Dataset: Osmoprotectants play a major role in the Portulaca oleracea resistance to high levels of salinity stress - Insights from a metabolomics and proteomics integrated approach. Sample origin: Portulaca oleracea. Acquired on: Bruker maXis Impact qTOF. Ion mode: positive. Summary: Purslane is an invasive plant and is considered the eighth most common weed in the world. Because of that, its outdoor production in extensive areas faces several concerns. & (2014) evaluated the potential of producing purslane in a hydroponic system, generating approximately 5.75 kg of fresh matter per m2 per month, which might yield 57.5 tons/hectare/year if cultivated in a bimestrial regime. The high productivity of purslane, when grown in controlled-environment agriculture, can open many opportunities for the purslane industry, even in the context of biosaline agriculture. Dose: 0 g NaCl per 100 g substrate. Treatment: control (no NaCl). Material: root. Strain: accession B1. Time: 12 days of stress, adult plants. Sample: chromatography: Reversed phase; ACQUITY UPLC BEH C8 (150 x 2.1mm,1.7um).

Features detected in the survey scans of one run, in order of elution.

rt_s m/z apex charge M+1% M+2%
1121 922.0 2.5e3 - - -
1122 432.3 9.2e2 - - -
1123 301.1 1.6e3 - - -
1123 368.9 8.2e2 - - -
1125 327.2 1.9e3 - - -
1125 371.3 2.0e3 - - -
1125 570.4 8.5e2 - - -
1127 294.9 1.9e3 - - -
1128 923.0 9.7e2 - - -
1129 293.2 1.1e3 - - -
1129 388.2 1.0e3 - - -
1129 485.8 8.4e2 - - -
1130 371.3 1.5e3 - - -
1132 340.3 9.1e2 - - -
1133 323.1 1.9e3 - - -
1133 329.2 1.8e3 - - -
1135 310.9 1.0e3 - - -
1135 323.1 1.7e3 - - -
1135 327.2 1.7e3 - - -
1136 294.9 1.9e3 - - -
1137 371.3 1.9e3 - - -
1137 368.9 8.3e2 - - -
1137 492.8 1.1e3 - - -
1138 362.9 1.2e3 - - -
1139 327.2 1.6e3 - - -
1139 424.9 1.1e3 - - -
1140 310.9 1.2e3 - - -
1140 495.8 9.1e2 - - -
1141 289.2 9.2e2 - - -
1142 430.9 9.3e2 - - -
1142 323.1 2.1e3 - - -
1143 301.1 1.8e3 - - -
1144 490.9 8.4e2 - - -
1144 350.9 8.7e2 - - -
1145 307.2 1.9e3 - - -
1145 327.2 1.8e3 - - -
1146 301.1 1.5e3 - - -
1147 438.4 1.1e3 - - -
1148 323.1 1.6e3 - - -
1149 473.8 1.0e3 - - -
1149 371.3 2.0e3 - - -
1151 327.0 1.4e3 - - -
1152 329.2 2.4e3 - - -
1152 299.9 8.5e2 - - -
1153 310.9 1.1e3 - - -
1154 490.9 1.1e3 - - -
1154 306.1 1.0e3 - - -
1154 301.1 1.9e3 - - -
1155 323.1 2.2e3 - - -
1155 512.4 9.1e2 - - -
1156 371.3 2.5e3 - - -
1156 327.2 1.8e3 - - -
1157 310.9 1.3e3 - - -
1158 293.2 1.1e3 - - -
1159 301.1 1.8e3 - - -
1160 371.3 2.1e3 - - -
1161 471.8 2.6e3 - - -
1161 453.8 1.3e3 - - -
1161 531.8 9.4e2 - - -
1161 323.1 1.9e3 - - -
1161 495.8 1.1e3 - - -
1163 372.3 9.9e2 - - -
1163 301.1 1.5e3 - - -
1163 490.9 8.3e2 - - -
1164 299.9 9.2e2 - - -
1165 353.3 9.4e2 - - -
1166 371.3 2.1e3 - - -
1166 468.4 8.8e2 - - -
1168 453.8 9.2e2 - - -
1168 371.3 1.9e3 - - -
1168 301.1 1.8e3 - - -
1168 495.8 1.1e3 - - -
1169 316.9 9.2e2 - - -
1170 327.2 2.3e3 - - -
1170 310.9 1.0e3 - - -
1171 323.1 2.1e3 - - -
1171 468.4 9.8e2 - - -
1171 506.8 8.6e2 - - -
1171 492.8 9.5e2 - - -
1172 350.9 8.8e2 - - -
1173 362.9 1.2e3 - - -
1174 293.2 1.2e3 - - -
1174 339.3 8.6e2 - - -
1174 323.1 1.8e3 - - -
1174 315.2 1.1e3 - - -
1174 300.2 8.8e2 - - -
1175 307.2 1.9e3 - - -
1175 490.9 8.8e2 - - -
1175 524.9 8.9e2 - - -
1176 371.3 2.2e3 - - -
1176 482.4 1.0e3 - - -
1177 294.9 2.4e3 - - -
1177 310.9 1.3e3 - - -
1177 307.1 2.0e3 - - -
1179 301.1 2.0e3 - - -
1181 327.2 1.7e3 - - -
1182 430.9 8.8e2 - - -
1182 377.3 8.5e2 - - -
1182 327.2 1.7e3 - - -
1185 327.2 1.8e3 - - -
1186 371.3 2.5e3 - - -
1186 323.1 2.1e3 - - -
1186 285.0 1.8e3 - - -
1187 294.9 2.4e3 - - -
1187 492.8 1.0e3 - - -
1188 301.1 1.9e3 - - -
1188 490.9 1.2e3 - - -
1189 307.2 2.0e3 - - -
1189 548.4 9.2e2 - - -
1189 654.3 8.5e2 - - -
1190 323.1 1.9e3 - - -
1190 345.1 1.3e3 - - -
1191 371.3 2.5e3 - - -
1192 299.9 9.1e2 - - -
1193 896.6 9.0e2 - - -
1193 327.2 1.6e3 - - -
1194 294.9 2.3e3 - - -
1194 301.1 1.9e3 - - -
1194 285.0 1.9e3 - - -
1195 313.1 9.1e2 - - -
1195 430.9 8.2e2 - - -
1195 323.1 2.2e3 - - -
1195 490.9 8.2e2 - - -
1197 867.6 8.4e2 - - -
1199 306.9 8.3e2 - - -
1200 327.2 2.2e3 - - -
1200 359.3 8.3e2 - - -
1201 299.9 9.8e2 - - -
1201 897.1 9.0e2 - - -
1201 294.9 2.1e3 - - -
1202 315.2 1.1e3 - - -
1203 306.1 9.0e2 - - -
1203 294.9 2.2e3 1 34 -
1203 430.9 8.5e2 - - -
1204 301.1 1.9e3 - - -
